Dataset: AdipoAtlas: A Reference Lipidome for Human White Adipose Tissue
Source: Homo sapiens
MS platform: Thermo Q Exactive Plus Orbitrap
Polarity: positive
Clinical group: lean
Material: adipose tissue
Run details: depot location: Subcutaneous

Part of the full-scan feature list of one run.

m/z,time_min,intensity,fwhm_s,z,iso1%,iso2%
288.290,2.70,1.4e8,7,1,17,1
272.186,2.70,3.0e7,4,1,14,1
609.401,2.70,3.9e6,18,2,77,-
248.222,2.71,7.0e7,4,1,14,1
304.264,2.74,4.7e6,4,1,22,-
361.169,2.75,3.3e6,17,1,15,-
384.362,2.77,3.7e6,8,1,33,5
198.185,2.91,5.4e6,6,-,-,-
214.090,2.92,6.3e7,96,-,-,-
260.164,2.92,6.1e6,5,1,15,-
158.027,2.92,3.5e6,101,-,-,-
200.997,2.94,1.0e7,15,-,-,-
157.975,2.95,1.4e7,4,-,-,-
355.220,3.06,4.1e6,10,-,-,-
335.223,3.09,7.7e6,19,2,32,-
326.709,3.09,3.8e6,19,2,31,-
377.233,3.11,1.7e7,20,2,36,-
200.997,3.11,1.1e7,9,-,-,-
652.411,3.11,5.1e6,18,-,-,-
736.432,3.11,3.6e6,17,1,35,10
368.720,3.11,3.6e6,19,2,35,-
608.385,3.12,5.4e6,9,1,27,-
383.214,3.16,3.1e6,19,-,-,-
157.975,3.17,1.6e7,18,-,-,-
323.181,3.21,3.4e6,20,-,-,-
198.185,3.25,5.8e6,38,-,-,-
157.975,3.28,1.7e7,3,-,-,-
200.997,3.38,1.3e7,17,-,-,-
199.039,3.40,4.6e6,39,-,-,-
157.975,3.43,1.7e7,8,-,-,-
199.039,3.52,4.3e6,2,-,-,-
157.975,3.53,1.8e7,4,-,-,-
159.970,3.55,7.3e6,59,-,-,-
326.378,3.57,2.7e7,5,1,24,3
157.975,3.59,1.9e7,10,-,-,-
158.013,3.59,9.2e6,42,-,-,-
175.985,3.59,4.8e6,63,-,-,-
181.028,3.62,7.5e6,35,-,-,-
199.039,3.62,5.6e6,13,-,-,-
631.414,3.62,3.8e6,43,-,-,-
198.185,3.65,5.6e6,24,-,-,-
399.246,3.70,1.4e7,26,2,39,-
157.975,3.72,1.7e7,8,-,-,-
776.559,3.73,4.5e6,11,1,48,-
357.737,3.73,3.4e6,24,-,-,-
752.559,3.76,3.9e7,11,1,49,11
750.543,3.76,2.8e7,11,1,47,-
748.527,3.76,6.2e6,9,1,48,-
778.574,3.76,4.7e6,11,1,49,-
332.331,3.78,7.2e7,5,1,25,3
367.207,3.80,3.3e6,14,1,17,-
738.543,3.81,3.5e6,9,1,48,11
724.527,3.82,5.0e7,9,1,45,10
175.985,3.82,4.4e6,4,-,-,-
158.012,3.84,5.2e6,3,-,-,-
304.300,3.87,2.1e8,5,1,22,2
653.427,3.87,3.8e6,51,-,-,-
768.553,3.88,1.4e7,11,1,50,11
766.538,3.88,4.1e6,12,1,48,-
175.985,3.90,4.9e6,6,-,-,-
726.544,3.92,1.4e7,10,1,47,-
357.236,3.92,1.0e7,24,-,-,-
728.559,3.93,1.8e7,12,1,47,-
740.522,3.93,4.0e6,10,1,45,6
368.425,3.96,4.1e6,5,1,23,4
700.527,3.98,2.4e7,10,1,43,-
198.185,3.98,5.6e6,7,-,-,-
731.578,3.98,3.2e6,17,1,26,4
157.975,3.99,1.9e7,11,-,-,-
702.544,3.99,1.6e7,13,-,-,-
175.985,3.99,5.1e6,3,-,-,-
200.997,4.02,1.4e7,26,-,-,-
744.554,4.02,1.2e7,13,1,47,-
703.547,4.02,7.1e6,13,-,-,-
730.575,4.02,6.9e6,17,-,-,-
742.538,4.03,4.0e6,10,1,42,-
298.347,4.08,2.0e7,5,1,21,2
158.027,4.09,3.4e6,18,-,-,-
718.538,4.11,8.7e6,11,1,42,10
746.570,4.11,5.9e6,15,1,50,-
716.522,4.11,5.4e6,9,1,42,-
157.975,4.14,2.0e7,8,-,-,-
175.985,4.14,5.0e6,11,-,-,-
181.028,4.16,9.1e6,16,-,-,-
284.331,4.17,2.6e7,5,1,20,2
157.975,4.21,2.1e7,5,-,-,-
675.440,4.22,4.2e6,45,2,74,-
159.970,4.24,8.0e6,33,-,-,-
157.975,4.28,2.2e7,6,-,-,-
181.028,4.32,1.1e7,8,-,-,-
158.027,4.34,3.8e6,42,-,-,-
421.259,4.37,1.3e7,21,2,41,-
379.249,4.37,1.1e7,17,2,36,-
400.378,4.39,4.6e6,5,1,23,5
181.028,4.40,1.1e7,5,-,-,-
540.374,4.44,4.2e6,7,1,26,5
198.185,4.46,6.2e6,24,-,-,-
372.347,4.46,4.3e6,5,1,23,3
200.997,4.47,1.6e7,92,-,-,-
199.039,4.47,7.7e6,33,-,-,-
697.955,4.47,3.3e6,47,-,-,-
198.185,4.49,5.9e6,5,-,-,-
157.975,4.50,2.0e7,3,-,-,-
199.001,4.52,4.1e7,191,-,-,-
697.453,4.52,4.3e6,50,1,35,-
158.013,4.53,1.4e7,33,-,-,-
175.985,4.59,5.7e6,29,-,-,-
157.975,4.59,2.3e7,11,1,4,40
285.290,4.59,3.3e6,6,1,20,-
183.062,4.61,3.5e6,51,-,-,-
198.185,4.62,5.9e6,5,-,-,-
198.185,4.66,5.8e6,2,-,-,-
175.985,4.68,5.7e6,15,-,-,-
198.185,4.70,6.0e6,5,-,-,-
199.039,4.75,8.1e6,25,-,-,-
157.975,4.77,2.3e7,10,-,-,-
158.013,4.77,1.5e7,17,-,-,-
216.085,4.77,3.3e6,156,-,-,-
401.262,4.79,8.9e6,12,2,38,-
443.273,4.81,1.0e7,16,2,45,-
198.185,4.81,6.1e6,11,-,-,-
199.999,4.81,4.1e6,183,-,-,-
165.051,4.82,4.4e6,122,1,15,-
361.245,4.86,3.2e6,15,-,-,-
211.012,4.91,4.1e6,183,-,-,-
158.027,4.95,3.7e6,24,-,-,-
183.062,4.97,3.2e6,5,-,-,-
157.975,4.98,2.2e7,17,-,-,-
170.190,4.98,7.1e6,5,1,13,-
175.985,5.00,5.6e6,33,-,-,-
158.013,5.02,1.5e7,12,-,-,-
199.039,5.04,7.6e6,3,-,-,-
198.185,5.04,6.1e6,6,-,-,-
198.185,5.10,6.0e6,12,-,-,-
199.039,5.19,7.8e6,8,-,-,-
181.028,5.20,1.3e7,71,-,-,-
423.275,5.22,6.0e6,10,-,-,-
199.039,5.24,8.0e6,7,-,-,-
719.466,5.24,4.0e6,45,-,-,-
183.062,5.25,3.4e6,44,-,-,-
465.286,5.29,6.8e6,13,2,46,-
157.975,5.30,1.8e7,13,-,-,-
158.013,5.30,1.4e7,7,-,-,-
198.185,5.32,6.1e6,40,-,-,-
199.039,5.34,7.5e6,17,-,-,-
741.479,5.35,3.5e6,45,2,79,-
158.013,5.48,1.2e7,3,-,-,-
175.985,5.61,4.1e6,11,-,-,-
231.116,5.61,3.2e6,194,-,-,-
157.975,5.61,1.6e7,11,-,-,-
215.093,5.61,7.9e6,156,-,-,-
158.027,5.61,3.9e6,35,1,7,-
200.997,5.64,1.1e7,13,-,-,-
199.039,5.64,6.7e6,12,-,-,-
371.327,5.69,3.3e6,5,1,25,-
487.299,5.73,3.4e6,8,2,46,-
502.293,5.75,3.9e6,7,1,26,4
265.204,5.80,1.3e8,5,2,34,-
529.400,5.81,3.1e7,5,1,35,6
487.352,5.82,3.9e6,9,1,26,4
343.296,5.83,5.6e6,6,1,21,-
187.058,5.86,9.3e6,5,1,6,-
165.076,5.86,7.3e6,7,1,6,-
182.102,5.86,5.0e6,5,1,8,-
263.044,5.87,5.1e6,7,1,8,-
175.985,5.87,3.7e6,17,-,-,-
214.090,5.88,7.2e7,156,-,-,-
157.975,5.88,1.6e7,15,-,-,-
158.027,5.88,4.1e6,11,-,-,-
244.198,5.89,6.9e7,5,2,33,-
487.389,5.89,2.2e7,5,1,31,5
200.997,5.93,1.0e7,9,-,-,-
199.039,5.93,6.0e6,11,-,-,-
181.028,5.94,1.1e7,6,-,-,-
180.978,6.00,7.6e6,3,1,4,-
262.981,6.00,1.1e7,3,1,6,-
280.954,6.00,3.7e6,3,-,-,-
344.985,6.01,8.9e6,6,1,9,-
426.988,6.01,5.0e6,15,-,-,-
284.972,6.01,3.3e6,4,-,-,-
236.072,6.03,2.2e7,16,1,11,-
318.075,6.03,5.4e6,16,1,18,-
268.990,6.04,6.2e6,6,-,-,-
707.988,6.04,5.1e6,11,-,-,-
186.995,6.05,6.1e8,13,-,-,-
508.991,6.05,4.2e6,16,-,-,-
966.024,6.06,1.1e7,8,2,69,-
748.989,6.06,4.3e6,11,2,46,-
336.986,6.06,3.8e6,9,-,-,-
830.992,6.06,3.5e6,10,-,-,-
1172.035,6.06,3.3e6,7,-,-,-
268.998,6.07,1.5e9,12,-,-,-
351.001,6.07,5.4e8,10,1,9,-
761.016,6.07,1.2e8,8,1,20,5
434.008,6.07,6.4e7,10,1,18,2
925.022,6.07,5.9e7,8,1,24,6
598.014,6.07,4.2e7,9,1,20,-
1007.025,6.07,3.8e7,8,1,27,-
802.018,6.07,2.2e7,7,-,-,-
1089.029,6.07,2.0e7,7,1,27,8
884.021,6.07,1.8e7,7,1,17,-
843.521,6.07,8.9e6,8,-,-,-
254.983,6.07,8.8e6,12,-,-,-
761.518,6.07,8.5e6,7,1,14,-
1048.027,6.07,7.9e6,7,-,-,-
925.524,6.07,6.5e6,7,-,-,-
845.024,6.07,5.3e6,9,-,-,-
500.992,6.07,4.9e6,11,1,18,-
664.998,6.07,3.2e6,10,-,-,-
582.995,6.07,3.2e6,10,-,-,-
595.974,6.08,3.8e6,12,1,28,-
638.514,6.08,3.2e6,7,-,-,-
187.999,6.09,2.9e7,7,1,20,-
638.012,6.09,9.0e6,7,1,13,-
636.976,6.09,4.0e6,10,-,-,-
433.005,6.10,5.8e8,10,-,-,-
515.008,6.10,4.5e8,9,1,13,3
597.011,6.10,2.5e8,9,-,-,-
679.013,6.10,1.9e8,8,1,17,4
843.019,6.10,1.0e8,8,1,20,-
270.002,6.10,9.3e7,12,1,18,-
720.517,6.10,7.7e6,6,1,9,-
666.986,6.10,6.1e6,11,2,41,-
418.989,6.10,5.5e6,11,-,-,-
1089.530,6.10,4.8e6,5,1,20,-
1007.527,6.10,4.0e6,7,1,28,-
720.015,6.11,2.0e7,7,1,14,-
1171.032,6.11,9.1e6,7,-,-,-
802.520,6.11,8.5e6,8,2,51,-
884.523,6.11,7.4e6,7,-,-,-
679.515,6.11,5.9e6,6,-,-,-
1048.529,6.11,4.2e6,7,1,35,-
186.991,6.11,4.0e6,7,-,-,-
253.066,6.12,9.9e6,5,-,-,-
1130.031,6.12,5.4e6,6,1,38,-
625.985,6.12,5.0e6,12,-,-,-
1130.532,6.12,3.4e6,6,-,-,-
912.995,6.12,3.4e6,10,1,30,-
231.084,6.12,5.0e6,6,-,-,-
789.991,6.12,4.8e6,10,-,-,-
268.991,6.13,8.1e6,8,-,-,-
269.004,6.13,6.9e6,8,-,-,-
335.069,6.13,3.4e6,5,-,-,-
814.572,6.14,8.4e6,8,-,-,-
896.575,6.14,5.3e6,6,1,47,-
871.994,6.14,3.3e6,10,1,27,-
584.983,6.16,9.2e6,12,-,-,-
543.982,6.16,6.0e6,12,-,-,-
186.992,6.16,4.3e6,5,-,-,-
186.991,6.17,3.9e6,8,-,-,-
898.591,6.17,3.5e6,6,1,52,-
815.575,6.18,5.0e6,8,-,-,-
268.991,6.19,6.0e6,4,-,-,-
856.582,6.22,5.8e6,8,1,46,-
952.562,6.22,3.7e6,6,1,59,-
788.556,6.23,3.3e7,7,1,49,12
870.559,6.23,1.1e7,6,1,58,-
262.981,6.24,6.3e6,12,-,-,-
198.185,6.25,3.4e6,9,-,-,-
766.574,6.27,2.9e7,6,1,49,11
914.585,6.27,1.7e7,5,1,55,14
912.570,6.27,8.4e6,6,1,56,-
858.598,6.27,4.3e6,10,1,49,-
996.588,6.27,3.8e6,5,1,64,22
832.582,6.28,6.9e7,6,1,48,10
810.600,6.28,6.3e7,7,1,51,13
830.567,6.28,3.2e7,6,1,55,-
910.554,6.28,3.9e6,5,1,58,-
833.083,6.28,3.7e6,4,1,23,-
832.076,6.28,3.2e6,5,-,-,-
180.978,6.29,3.6e6,8,-,-,-
828.551,6.30,1.6e7,6,1,56,-
836.616,6.30,4.4e6,9,1,58,-
157.975,6.31,3.6e6,6,-,-,-
818.566,6.33,4.8e6,5,2,79,-
804.551,6.34,6.9e7,6,1,51,-
790.572,6.34,1.4e7,8,1,49,-
886.554,6.34,1.0e7,6,1,49,-
816.587,6.34,8.2e6,7,1,44,-
784.575,6.35,1.4e7,4,1,16,2
805.053,6.35,4.2e6,4,-,-,-
806.555,6.37,3.4e6,4,-,-,-
782.569,6.38,1.4e8,7,1,48,-
768.590,6.38,3.1e7,10,1,48,-
770.606,6.38,2.3e7,7,1,49,-
794.605,6.38,1.8e7,7,1,52,-
792.588,6.38,1.2e7,8,1,48,-
834.598,6.38,1.2e7,7,1,55,-
772.622,6.38,7.7e6,7,1,42,14
820.525,6.38,4.1e6,5,1,55,6
802.535,6.38,3.8e6,6,1,52,-
797.625,6.38,3.3e6,11,1,28,-
157.975,6.40,5.0e6,6,-,-,-
812.616,6.42,2.7e7,7,1,50,-
764.556,6.42,2.4e7,7,-,-,-
796.622,6.42,5.8e6,11,-,-,-
158.027,6.44,3.4e6,5,-,-,-
765.559,6.45,1.1e7,7,-,-,-
199.001,6.45,8.6e6,13,-,-,-
814.632,6.45,5.7e6,9,-,-,-
784.585,6.46,1.2e8,7,1,49,-
742.574,6.46,7.8e7,7,1,48,-
744.591,6.46,3.7e7,7,1,45,12
806.566,6.46,3.5e7,7,1,50,-
824.556,6.46,5.4e6,7,1,49,-
822.540,6.46,3.4e6,6,1,49,-
215.093,6.48,6.0e6,21,-,-,-
158.027,6.48,3.3e6,7,-,-,-
157.975,6.49,4.7e6,10,-,-,-
786.600,6.51,2.7e8,7,1,47,29
808.582,6.51,6.5e7,8,1,46,-
199.001,6.51,9.4e6,11,-,-,-
716.558,6.55,7.5e6,7,1,48,-
772.585,6.55,5.3e6,7,1,47,-
780.551,6.56,5.1e7,7,1,48,-
798.540,6.56,3.4e6,8,1,50,18
774.601,6.57,4.7e6,7,-,-,-
760.584,6.58,4.5e8,8,1,43,11
758.569,6.58,3.5e8,7,1,46,-
770.605,6.59,1.1e7,7,1,54,-
158.027,6.59,3.5e6,6,-,-,-
718.574,6.60,1.4e7,8,1,44,10
772.621,6.60,8.5e6,8,-,-,-
753.613,6.63,1.4e8,6,1,44,11
775.594,6.63,1.7e7,6,1,40,15
752.607,6.63,8.6e6,6,-,-,-
746.570,6.63,8.1e6,6,1,38,-
773.624,6.63,4.7e6,7,-,-,-
774.637,6.63,3.5e6,5,1,41,-
763.604,6.64,5.8e6,5,1,31,6
734.569,6.65,1.7e8,6,1,45,11
732.553,6.65,1.0e8,5,1,45,-
746.606,6.65,2.7e7,5,1,48,9
744.590,6.65,2.5e7,6,1,45,-
756.552,6.65,2.3e7,7,1,47,-
754.535,6.65,1.2e7,6,1,47,-
730.538,6.65,8.0e6,6,1,54,-
748.586,6.65,5.0e6,5,1,46,10
766.571,6.65,3.3e6,6,1,39,-
198.185,6.68,5.2e6,10,-,-,-
157.975,6.68,4.8e6,3,-,-,-
720.554,6.70,7.6e6,6,1,43,11
704.522,6.70,3.8e6,5,1,45,-
706.538,6.70,3.0e7,6,1,45,10
200.997,6.72,4.2e6,26,1,5,19
720.590,6.73,1.3e7,6,1,43,11
728.520,6.73,4.2e6,6,1,40,-
275.110,6.74,2.1e7,6,1,10,1
253.128,6.74,2.1e7,6,1,9,1
270.155,6.74,1.8e7,6,1,11,2
297.092,6.75,5.0e6,7,1,11,-
199.001,6.80,1.1e7,54,-,-,-
157.975,6.81,6.2e6,60,-,-,-
200.997,6.81,4.1e6,22,-,-,-
518.317,6.87,3.6e6,46,-,-,-
214.090,6.89,7.1e7,37,-,-,-
158.013,6.90,3.8e6,47,1,4,-
214.090,6.95,7.2e7,6,-,-,-
214.090,7.05,7.0e7,3,-,-,-
200.997,7.15,3.7e6,26,-,-,-
158.027,7.17,4.3e6,32,-,-,-
314.181,7.20,4.1e7,6,1,13,1
319.136,7.20,1.5e7,6,1,12,1
297.154,7.20,1.1e7,6,1,13,1
341.118,7.20,4.2e6,6,1,13,2
342.212,7.20,3.8e6,6,1,15,-
540.330,7.25,5.5e6,45,2,47,-
158.027,7.28,4.3e6,18,-,-,-
815.700,7.34,8.8e6,8,1,54,12
181.028,7.38,5.3e6,50,-,-,-
789.684,7.44,4.7e6,9,-,-,-
562.343,7.47,5.4e6,32,2,53,-
761.653,7.47,3.6e6,7,1,47,-
733.621,7.51,5.1e6,8,1,42,11
811.668,7.56,2.2e7,9,1,53,-
835.666,7.56,6.0e6,11,1,51,-
426.319,7.56,3.2e6,11,2,51,-
158.027,7.59,4.3e6,4,-,-,-
813.684,7.62,9.2e7,9,1,53,-
705.590,7.62,4.6e7,7,1,44,10
799.668,7.62,6.9e6,9,1,54,-
199.001,7.62,6.3e6,4,-,-,-
785.653,7.63,2.1e7,8,1,49,-
199.001,7.69,6.4e6,4,-,-,-
181.028,7.69,4.1e6,5,-,-,-
787.668,7.70,6.8e7,9,1,49,12
738.646,7.70,3.9e7,6,1,44,11
815.700,7.70,2.3e7,10,1,51,13
801.684,7.70,1.5e7,9,1,48,11
757.621,7.70,9.9e6,6,1,48,-
773.653,7.70,5.2e6,8,1,49,14
809.650,7.70,3.5e6,12,1,52,-
158.027,7.72,4.2e6,4,-,-,-
157.975,7.73,3.6e6,4,-,-,-
759.637,7.74,4.4e7,8,1,48,11
199.001,7.74,6.1e6,3,-,-,-
181.028,7.75,3.3e6,4,-,-,-
729.590,7.78,1.3e7,6,1,43,-
199.001,7.78,6.9e6,2,-,-,-
731.606,7.78,5.8e7,7,1,46,11
